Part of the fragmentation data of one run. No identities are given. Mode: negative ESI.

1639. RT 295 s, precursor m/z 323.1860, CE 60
Major, 25–60 %:
271.008	125.895	55.902
Dominant, > 60 %:
96.959

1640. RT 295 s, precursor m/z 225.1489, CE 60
Major, 25–60 %:
104.926	126.904	87.924
Dominant, > 60 %:
61.987

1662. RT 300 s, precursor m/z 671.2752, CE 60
Minor, 5–25 %:
117.836	556.065	61.987	348.141	100.025
Dominant, > 60 %:
80.964

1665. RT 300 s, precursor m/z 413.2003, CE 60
Minor, 5–25 %:
95.951	61.987	413.203	135.117	379.426
Dominant, > 60 %:
79.956

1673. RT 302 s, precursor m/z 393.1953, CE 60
Minor, 5–25 %:
96.959	79.956	381.971	131.885	292.105	131.005	107.901	78.957	109.005
Dominant, > 60 %:
80.964

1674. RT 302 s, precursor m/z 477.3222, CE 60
Major, 25–60 %:
92.346	64.330	61.987	66.321	120.378	74.097	83.953	113.627	128.542
Dominant, > 60 %:
92.340

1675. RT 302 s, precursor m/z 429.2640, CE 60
Dominant, > 60 %:
80.964	422.966	79.956	236.061	399.689	103.980	62.956

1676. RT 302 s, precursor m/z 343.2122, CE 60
Minor, 5–25 %:
81.077	69.075	72.862
Dominant, > 60 %:
92.343

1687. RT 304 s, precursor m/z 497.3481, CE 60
Major, 25–60 %:
96.959	289.190	265.033	285.200	226.999	427.072	70.941
Dominant, > 60 %:
61.987	79.956

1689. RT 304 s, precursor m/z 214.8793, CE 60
Major, 25–60 %:
61.987
Dominant, > 60 %:
122.893

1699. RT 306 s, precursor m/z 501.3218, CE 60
Major, 25–60 %:
119.048	69.547	109.505
Dominant, > 60 %:
92.345	92.340	153.290	171.694	443.123	180.438	56.232

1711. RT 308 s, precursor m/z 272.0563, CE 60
Trace, ≤ 5 %:
67.017
Minor, 5–25 %:
69.033	109.028
Major, 25–60 %:
108.020	91.018
Dominant, > 60 %:
92.049

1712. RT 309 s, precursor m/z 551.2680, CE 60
Minor, 5–25 %:
95.951	548.776
Major, 25–60 %:
96.959	61.987
Dominant, > 60 %:
79.956

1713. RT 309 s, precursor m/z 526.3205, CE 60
Minor, 5–25 %:
60.956
Major, 25–60 %:
96.958	79.956	368.790	339.985	321.302
Dominant, > 60 %:
61.987

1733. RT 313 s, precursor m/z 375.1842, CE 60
Trace, ≤ 5 %:
299.299	91.073
Minor, 5–25 %:
63.961
Major, 25–60 %:
80.964
Dominant, > 60 %:
79.956

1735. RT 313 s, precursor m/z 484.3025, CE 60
Dominant, > 60 %:
61.987

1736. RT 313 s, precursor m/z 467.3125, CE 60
Major, 25–60 %:
96.958	67.048	462.486	78.958	283.812	83.908
Dominant, > 60 %:
57.033	58.028	221.124	61.987

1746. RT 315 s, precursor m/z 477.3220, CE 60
Dominant, > 60 %:
278.821	82.949	80.094	61.987

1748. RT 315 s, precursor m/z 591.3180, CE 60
Dominant, > 60 %:
407.846	524.985	521.015	294.751	209.211	193.181	146.842	264.800	194.894	54.030

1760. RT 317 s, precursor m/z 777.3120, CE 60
Minor, 5–25 %:
166.026	137.023	109.028	152.010	474.251	183.013	326.035	185.902
Major, 25–60 %:
123.007
Dominant, > 60 %:
151.002

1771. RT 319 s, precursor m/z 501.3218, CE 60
Minor, 5–25 %:
96.959	329.274	266.181	237.787	60.981
Major, 25–60 %:
501.323
Dominant, > 60 %:
61.987

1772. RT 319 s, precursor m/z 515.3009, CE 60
Major, 25–60 %:
218.321	70.388	145.220	53.823	60.272	50.365
Dominant, > 60 %:
92.345	61.987	96.959

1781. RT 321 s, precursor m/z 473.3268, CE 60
Minor, 5–25 %:
54.977	114.907
Major, 25–60 %:
79.956	126.896	298.011
Dominant, > 60 %:
473.326

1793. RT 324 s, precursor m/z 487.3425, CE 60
Major, 25–60 %:
192.102	178.898	144.073	60.992
Dominant, > 60 %:
487.341	96.958

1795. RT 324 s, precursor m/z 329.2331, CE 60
Minor, 5–25 %:
90.674	90.176	86.675	52.519	151.998	54.674	78.844	56.254	60.554
Dominant, > 60 %:
92.342

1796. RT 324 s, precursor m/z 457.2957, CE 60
Dominant, > 60 %:
55.017	61.987	421.400	103.965	103.894

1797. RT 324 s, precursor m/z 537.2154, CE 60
Dominant, > 60 %:
79.956	61.987	96.959	354.001

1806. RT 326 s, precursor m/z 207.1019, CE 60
Minor, 5–25 %:
177.055	150.132	81.033	92.983	51.897
Dominant, > 60 %:
61.987

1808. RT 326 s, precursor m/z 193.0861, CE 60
Minor, 5–25 %:
193.086	65.069	173.801	69.059	153.125	87.113	60.081
Major, 25–60 %:
61.987
Dominant, > 60 %:
101.924	177.055

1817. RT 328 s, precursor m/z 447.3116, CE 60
Dominant, > 60 %:
196.047	127.005	195.783	194.909	69.033	53.029

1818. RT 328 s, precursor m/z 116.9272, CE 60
Minor, 5–25 %:
116.927	100.924
Dominant, > 60 %:
99.924

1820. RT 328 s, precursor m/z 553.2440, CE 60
Minor, 5–25 %:
174.068	162.067	137.023	133.065	135.044
Major, 25–60 %:
79.956	96.959	161.060	175.075
Dominant, > 60 %:
61.987

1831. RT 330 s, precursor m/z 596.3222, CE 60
Minor, 5–25 %:
131.036	147.031	118.028	144.045	61.987	104.049	85.005
Major, 25–60 %:
162.055
Dominant, > 60 %:
160.039	132.044

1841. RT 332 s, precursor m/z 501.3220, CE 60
Minor, 5–25 %:
385.038	496.317	75.046	317.802	310.999	99.880
Dominant, > 60 %:
61.987

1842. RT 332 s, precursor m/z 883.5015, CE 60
Minor, 5–25 %:
594.675	117.543	200.125	137.888	145.760	64.478	65.152
Dominant, > 60 %:
92.344

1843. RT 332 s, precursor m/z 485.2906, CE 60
Minor, 5–25 %:
427.751	345.283	117.978	336.053	62.904
Dominant, > 60 %:
61.987

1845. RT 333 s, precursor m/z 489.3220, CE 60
Major, 25–60 %:
53.077
Dominant, > 60 %:
61.987	482.854	271.941	133.997	243.059

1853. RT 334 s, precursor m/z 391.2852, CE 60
Minor, 5–25 %:
80.963	96.959	253.259	52.055
Dominant, > 60 %:
391.284

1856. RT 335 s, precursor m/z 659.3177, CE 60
Trace, ≤ 5 %:
317.058	401.156
Dominant, > 60 %:
61.987

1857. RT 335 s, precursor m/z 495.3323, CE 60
Minor, 5–25 %:
118.865	79.956	383.980	132.875	314.075	71.061
Major, 25–60 %:
61.987	96.959	376.132
Dominant, > 60 %:
78.957

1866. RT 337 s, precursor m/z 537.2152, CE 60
Minor, 5–25 %:
61.987	87.924	392.287	80.964	123.945
Major, 25–60 %:
445.204	103.919	79.956
Dominant, > 60 %:
96.959	391.284

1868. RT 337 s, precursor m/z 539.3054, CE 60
Trace, ≤ 5 %:
95.951	83.049
Minor, 5–25 %:
79.956	80.964	61.987
Dominant, > 60 %:
96.959

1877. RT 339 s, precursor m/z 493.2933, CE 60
Minor, 5–25 %:
79.956
Dominant, > 60 %:
78.958

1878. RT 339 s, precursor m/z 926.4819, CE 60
Dominant, > 60 %:
881.030	181.142	195.139	331.053	352.369

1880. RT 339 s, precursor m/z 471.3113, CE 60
Major, 25–60 %:
61.987	79.956	243.866	82.008	68.969	286.722	80.964	354.264	85.977
Dominant, > 60 %:
96.959

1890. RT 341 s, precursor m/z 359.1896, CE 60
Dominant, > 60 %:
79.956

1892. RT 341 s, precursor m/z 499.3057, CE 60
Trace, ≤ 5 %:
186.799	116.110
Minor, 5–25 %:
79.956	83.048	80.964	166.205	96.959	187.105	157.179
Dominant, > 60 %:
61.987

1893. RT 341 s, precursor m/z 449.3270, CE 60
Major, 25–60 %:
161.111	57.033
Dominant, > 60 %:
96.959	79.956	80.964	317.658

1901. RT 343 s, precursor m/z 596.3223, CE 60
Minor, 5–25 %:
61.987	147.031	375.162	131.036	96.025	189.890
Major, 25–60 %:
132.044
Dominant, > 60 %:
160.039

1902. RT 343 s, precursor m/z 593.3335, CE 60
Minor, 5–25 %:
94.065	80.963	124.166	89.879
Major, 25–60 %:
120.080	59.012	61.987	124.075	553.104
Dominant, > 60 %:
95.036

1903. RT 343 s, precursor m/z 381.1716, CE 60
Minor, 5–25 %:
80.964	96.959
Dominant, > 60 %:
79.956

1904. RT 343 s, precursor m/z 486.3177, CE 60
Dominant, > 60 %:
61.987

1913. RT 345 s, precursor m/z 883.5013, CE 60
Dominant, > 60 %:
727.105	724.654	683.012	112.929	81.115

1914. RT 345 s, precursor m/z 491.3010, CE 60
Major, 25–60 %:
480.898	79.956	318.946	391.774	221.954	304.225
Dominant, > 60 %:
61.987

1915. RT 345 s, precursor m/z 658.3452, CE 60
Dominant, > 60 %:
61.987

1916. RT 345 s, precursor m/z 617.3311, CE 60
Major, 25–60 %:
134.096	310.129	565.166	120.080
Dominant, > 60 %:
61.987

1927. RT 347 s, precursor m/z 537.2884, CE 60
Trace, ≤ 5 %:
507.241	61.987
Minor, 5–25 %:
95.951	80.964
Major, 25–60 %:
79.956
Dominant, > 60 %:
96.959

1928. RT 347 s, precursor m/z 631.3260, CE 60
Major, 25–60 %:
59.012	536.888	189.225	52.073
Dominant, > 60 %:
61.987	134.096	621.161

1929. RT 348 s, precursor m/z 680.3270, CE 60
Trace, ≤ 5 %:
54.985
Minor, 5–25 %:
520.999	456.193	198.183	495.135	120.079
Dominant, > 60 %:
61.987

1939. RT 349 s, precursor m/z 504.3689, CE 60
Minor, 5–25 %:
147.189	70.887
Major, 25–60 %:
61.987
Dominant, > 60 %:
130.086

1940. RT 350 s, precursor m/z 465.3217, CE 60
Dominant, > 60 %:
79.956	57.033	96.959	347.184	61.987

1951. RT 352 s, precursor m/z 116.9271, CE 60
Minor, 5–25 %:
116.927	100.925
Dominant, > 60 %:
99.924

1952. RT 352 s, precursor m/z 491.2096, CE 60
Dominant, > 60 %:
253.728	79.956	236.062	246.936	197.066

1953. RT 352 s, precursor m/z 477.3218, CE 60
Minor, 5–25 %:
69.965
Major, 25–60 %:
73.028	208.252	425.007
Dominant, > 60 %:
61.987

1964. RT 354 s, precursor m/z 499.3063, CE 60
Major, 25–60 %:
190.453	147.790	76.983	116.303	115.968	65.362
Dominant, > 60 %:
92.342	222.694	322.509	341.942

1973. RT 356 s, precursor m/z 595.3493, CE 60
Minor, 5–25 %:
94.065	124.076	423.217	521.017	173.030	68.085	248.068	312.372
Dominant, > 60 %:
134.096	59.012

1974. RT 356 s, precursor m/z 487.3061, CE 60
Major, 25–60 %:
111.067	169.951	62.919	62.916
Dominant, > 60 %:
61.987	230.220	254.304

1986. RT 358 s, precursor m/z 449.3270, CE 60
Dominant, > 60 %:
388.662	62.069	63.939	57.033

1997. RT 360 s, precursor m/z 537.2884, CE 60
Minor, 5–25 %:
95.951	531.006	412.293	80.964	383.682	182.804	126.056
Major, 25–60 %:
79.956
Dominant, > 60 %:
96.959	61.987

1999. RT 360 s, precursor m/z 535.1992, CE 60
Minor, 5–25 %:
92.341	187.862	83.193	69.225	58.303
Dominant, > 60 %:
61.987

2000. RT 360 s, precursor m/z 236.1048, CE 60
Minor, 5–25 %:
187.821	153.066
Major, 25–60 %:
177.091
Dominant, > 60 %:
148.052

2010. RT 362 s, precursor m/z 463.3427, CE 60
Major, 25–60 %:
170.871	132.793	107.397	119.608	52.606
Dominant, > 60 %:
92.344	406.184

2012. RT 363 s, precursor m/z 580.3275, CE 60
Minor, 5–25 %:
131.037	536.722	61.987	179.866	358.063	80.014
Dominant, > 60 %:
116.049	144.044

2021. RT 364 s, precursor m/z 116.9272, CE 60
Trace, ≤ 5 %:
100.924
Minor, 5–25 %:
116.927
Dominant, > 60 %:
99.924

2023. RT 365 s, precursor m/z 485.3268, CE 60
Major, 25–60 %:
92.343	100.080	63.641	81.624	63.347	133.764	94.741	60.512	57.622
Dominant, > 60 %:
61.987

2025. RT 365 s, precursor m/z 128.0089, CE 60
Dominant, > 60 %:
123.836	111.019	88.933	111.130	115.018	84.101	67.931	74.031	90.932	97.029

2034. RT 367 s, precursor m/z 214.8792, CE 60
Minor, 5–25 %:
144.008
Major, 25–60 %:
61.987
Dominant, > 60 %:
122.893

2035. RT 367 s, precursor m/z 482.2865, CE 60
Dominant, > 60 %:
61.987

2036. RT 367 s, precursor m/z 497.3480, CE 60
Major, 25–60 %:
164.119	180.425	350.051	133.883	110.680	63.424
Dominant, > 60 %:
92.344	92.339

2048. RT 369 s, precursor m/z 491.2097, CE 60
Major, 25–60 %:
254.612	180.256	90.907	212.935	74.357	63.242
Dominant, > 60 %:
92.343

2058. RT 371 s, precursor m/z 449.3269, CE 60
Dominant, > 60 %:
428.433	369.685	360.764	305.689	90.075	70.086

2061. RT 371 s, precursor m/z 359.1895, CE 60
Dominant, > 60 %:
79.956

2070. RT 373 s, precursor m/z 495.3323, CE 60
Trace, ≤ 5 %:
240.113	96.959	73.933
Minor, 5–25 %:
79.956	261.013	491.494
Major, 25–60 %:
78.957
Dominant, > 60 %:
80.964

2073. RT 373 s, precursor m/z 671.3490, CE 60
Dominant, > 60 %:
520.357	488.690	117.986	52.919

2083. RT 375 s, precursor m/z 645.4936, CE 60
Major, 25–60 %:
561.577	635.961	99.087	260.328
Dominant, > 60 %:
61.987	580.312

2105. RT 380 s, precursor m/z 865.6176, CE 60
Dominant, > 60 %:
192.985	302.797	750.856	61.987	127.122

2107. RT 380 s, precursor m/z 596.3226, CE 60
Minor, 5–25 %:
147.032	508.662	61.987	204.174	131.037	264.303	176.884	109.930
Major, 25–60 %:
132.044
Dominant, > 60 %:
160.039

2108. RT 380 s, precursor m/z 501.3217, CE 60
Major, 25–60 %:
54.968
Dominant, > 60 %:
61.987	421.455	150.040

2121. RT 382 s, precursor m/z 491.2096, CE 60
Dominant, > 60 %:
446.898	304.776	229.086	65.901

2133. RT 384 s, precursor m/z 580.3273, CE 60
Trace, ≤ 5 %:
80.960
Minor, 5–25 %:
131.037	117.052	50.936	146.060	358.921
Major, 25–60 %:
144.044
Dominant, > 60 %:
116.049

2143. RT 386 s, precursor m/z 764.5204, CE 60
Major, 25–60 %:
56.969
Dominant, > 60 %:
232.108	520.977	374.246	392.238	149.056	120.863

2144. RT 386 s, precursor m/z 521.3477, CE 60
Dominant, > 60 %:
160.848	393.048	61.987	278.321

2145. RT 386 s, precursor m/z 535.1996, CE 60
Major, 25–60 %:
194.245	147.139	60.041
Dominant, > 60 %:
61.987

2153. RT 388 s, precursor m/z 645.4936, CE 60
Major, 25–60 %:
298.861	73.632	142.582	181.497	52.521	53.095	78.475
Dominant, > 60 %:
61.987	92.345	92.340

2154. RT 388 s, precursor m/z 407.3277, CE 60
Major, 25–60 %:
237.629	88.156	152.337	187.402	66.726	92.144	57.455	51.356
Dominant, > 60 %:
92.345	80.963

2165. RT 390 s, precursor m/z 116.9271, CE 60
Minor, 5–25 %:
116.927	100.924
Dominant, > 60 %:
99.924

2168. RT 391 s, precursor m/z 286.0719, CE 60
Minor, 5–25 %:
118.028	92.049	93.033
Dominant, > 60 %:
107.036

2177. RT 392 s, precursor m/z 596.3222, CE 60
Minor, 5–25 %:
426.377	372.178	104.049	448.251	169.178	252.275
Major, 25–60 %:
118.028	132.044
Dominant, > 60 %:
160.039

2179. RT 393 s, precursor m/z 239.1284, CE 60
Minor, 5–25 %:
61.987	62.925
Major, 25–60 %:
139.039	95.049
Dominant, > 60 %:
101.923

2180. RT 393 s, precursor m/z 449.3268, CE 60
Dominant, > 60 %:
415.475	196.616	65.545	101.574	202.603	147.882	116.233	57.033	73.252	63.397

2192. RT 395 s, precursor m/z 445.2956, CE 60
Dominant, > 60 %:
349.532	327.239	185.257	106.825	121.604	53.946

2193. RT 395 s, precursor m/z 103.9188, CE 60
Minor, 5–25 %:
54.983	66.098
Major, 25–60 %:
87.924
Dominant, > 60 %:
103.919

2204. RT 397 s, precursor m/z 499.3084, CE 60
Minor, 5–25 %:
95.951	173.853	357.946	80.012	140.024	60.004
Major, 25–60 %:
79.956
Dominant, > 60 %:
96.959

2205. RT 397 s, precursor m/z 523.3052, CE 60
Minor, 5–25 %:
313.725	233.887	289.803
Major, 25–60 %:
79.956
Dominant, > 60 %:
78.958

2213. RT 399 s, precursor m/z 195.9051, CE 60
Minor, 5–25 %:
61.987	160.841
Dominant, > 60 %:
103.919

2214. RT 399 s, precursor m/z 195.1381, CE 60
Minor, 5–25 %:
61.987	160.841
Dominant, > 60 %:
103.919

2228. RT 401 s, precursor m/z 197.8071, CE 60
Trace, ≤ 5 %:
103.919
Major, 25–60 %:
160.841	61.987
Dominant, > 60 %:
162.838

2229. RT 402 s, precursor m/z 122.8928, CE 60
Dominant, > 60 %:
88.689	57.820	80.806	54.219	59.259	72.351	50.126

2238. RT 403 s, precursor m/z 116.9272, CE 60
Minor, 5–25 %:
116.927	100.925
Dominant, > 60 %:
99.924

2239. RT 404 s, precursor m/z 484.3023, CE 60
Trace, ≤ 5 %:
227.162
Dominant, > 60 %:
61.987

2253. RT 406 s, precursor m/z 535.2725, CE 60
Minor, 5–25 %:
61.987	83.049	104.855	90.049	494.653	127.107	122.085
Major, 25–60 %:
95.951
Dominant, > 60 %:
79.956	96.959

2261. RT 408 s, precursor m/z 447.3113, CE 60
Minor, 5–25 %:
405.990	161.106	79.971	89.731	171.474	228.459	89.624	55.788
Major, 25–60 %:
92.339
Dominant, > 60 %:
92.345

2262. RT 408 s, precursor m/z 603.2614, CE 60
Dominant, > 60 %:
61.987	351.788	390.085	542.216	162.024	112.060	60.924	69.970

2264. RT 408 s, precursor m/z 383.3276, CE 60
Dominant, > 60 %:
204.252	133.853	230.206	242.009

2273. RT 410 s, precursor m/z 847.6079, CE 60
Dominant, > 60 %:
520.966	608.614	161.810	61.987

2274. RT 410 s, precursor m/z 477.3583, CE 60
Dominant, > 60 %:
337.979	270.749	128.854	344.675	59.012	233.991	352.658	191.958	93.998	70.897

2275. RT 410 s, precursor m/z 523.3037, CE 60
Minor, 5–25 %:
61.987	79.956
Dominant, > 60 %:
78.958

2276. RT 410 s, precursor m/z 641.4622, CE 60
Major, 25–60 %:
526.897
Dominant, > 60 %:
61.987	262.054	321.318	84.906

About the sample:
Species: Rattus norvegicus
MS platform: Thermo Q Exactive Orbitrap
Material: feces
Time: 2 weeks
Treatment: Rhododendron molle extract
Health: CCl4-induced liver fibrosis
Dose: 0.315 g/kg body weight
Sample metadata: concentration: 0.315g/kg (body weight)
Title: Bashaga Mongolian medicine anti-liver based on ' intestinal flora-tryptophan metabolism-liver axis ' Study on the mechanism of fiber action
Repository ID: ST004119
